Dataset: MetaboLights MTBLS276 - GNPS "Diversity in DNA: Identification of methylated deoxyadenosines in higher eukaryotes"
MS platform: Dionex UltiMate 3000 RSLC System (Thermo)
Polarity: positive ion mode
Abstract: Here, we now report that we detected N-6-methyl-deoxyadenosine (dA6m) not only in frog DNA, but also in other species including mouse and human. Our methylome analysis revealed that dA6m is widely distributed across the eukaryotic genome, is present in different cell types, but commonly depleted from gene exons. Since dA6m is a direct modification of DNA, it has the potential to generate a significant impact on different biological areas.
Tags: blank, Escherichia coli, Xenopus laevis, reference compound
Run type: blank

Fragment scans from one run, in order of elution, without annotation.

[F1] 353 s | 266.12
peaks = [(164.0495, 100.0), (181.0760, 20.8), (182.0600, 26.1), (200.0765, 37.8), (201.0798, 26.3), (206.0336, 53.8), (207.0187, 59.6), (209.0780, 16.9), (219.0916, 57.0), (220.0749, 19.3)]

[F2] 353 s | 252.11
peaks = [(90.0549, 29.4), (104.0705, 100.0), (146.0810, 16.8), (163.1112, 10.9), (178.0386, 22.6), (182.0314, 26.8), (188.0231, 9.8), (206.0333, 33.9), (210.0264, 42.0), (211.9768, 15.0)]

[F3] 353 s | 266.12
peaks = [(104.0705, 20.9), (164.0495, 100.0), (181.0759, 18.5), (182.0599, 24.7), (200.0766, 45.3), (201.0792, 24.2), (206.0333, 53.7), (207.0189, 58.1), (219.0915, 63.9), (220.0755, 19.4)]

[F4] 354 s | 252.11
peaks = [(90.0549, 32.6), (104.0705, 100.0), (146.0806, 14.5), (148.0778, 9.9), (163.1117, 9.6), (178.0385, 25.5), (182.0312, 30.2), (206.0334, 31.2), (210.0262, 45.8), (211.9764, 14.3)]

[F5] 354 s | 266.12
peaks = [(164.0495, 100.0), (178.0385, 18.1), (181.0761, 20.1), (182.0602, 22.8), (200.0766, 36.4), (201.0793, 25.5), (206.0333, 58.7), (207.0187, 54.6), (219.0914, 59.8), (220.0756, 22.2)]

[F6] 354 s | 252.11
peaks = [(59.0494, 8.9), (90.0549, 33.3), (104.0705, 100.0), (146.0810, 12.1), (163.1110, 9.2), (178.0388, 20.0), (182.0315, 24.4), (206.0333, 28.3), (210.0261, 43.7), (211.9766, 14.7)]

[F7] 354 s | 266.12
peaks = [(164.0495, 100.0), (178.0386, 21.0), (181.0760, 18.2), (182.0602, 27.8), (200.0766, 36.1), (201.0793, 21.9), (206.0336, 54.8), (207.0189, 53.5), (219.0917, 60.0), (220.0751, 19.1)]

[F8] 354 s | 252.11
peaks = [(59.0494, 8.5), (90.0549, 28.2), (104.0705, 100.0), (146.0814, 9.2), (163.1118, 10.9), (178.0385, 20.5), (182.0314, 22.6), (206.0336, 25.0), (210.0261, 36.1), (211.9760, 9.7)]

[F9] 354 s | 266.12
peaks = [(104.0705, 17.6), (164.0495, 100.0), (181.0758, 19.4), (182.0601, 22.8), (200.0764, 41.7), (201.0795, 25.5), (206.0335, 63.8), (207.0187, 52.2), (219.0914, 55.8), (220.0748, 20.3)]

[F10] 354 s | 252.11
peaks = [(59.0494, 8.4), (90.0549, 27.1), (104.0705, 100.0), (146.0807, 10.4), (163.1112, 9.4), (178.0386, 18.8), (182.0313, 18.0), (206.0336, 25.1), (210.0263, 28.8), (211.9758, 11.8)]

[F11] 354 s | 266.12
peaks = [(164.0495, 100.0), (178.0387, 20.6), (181.0761, 22.0), (182.0603, 28.4), (200.0767, 41.9), (201.0795, 23.3), (206.0336, 65.9), (207.0188, 55.3), (219.0916, 61.4), (220.0759, 19.5)]

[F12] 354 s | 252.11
peaks = [(56.0497, 7.4), (59.0494, 7.1), (90.0550, 20.6), (104.0705, 100.0), (146.0809, 8.3), (178.0384, 14.9), (182.0311, 17.8), (206.0333, 23.0), (210.0263, 21.8), (211.9762, 10.6)]
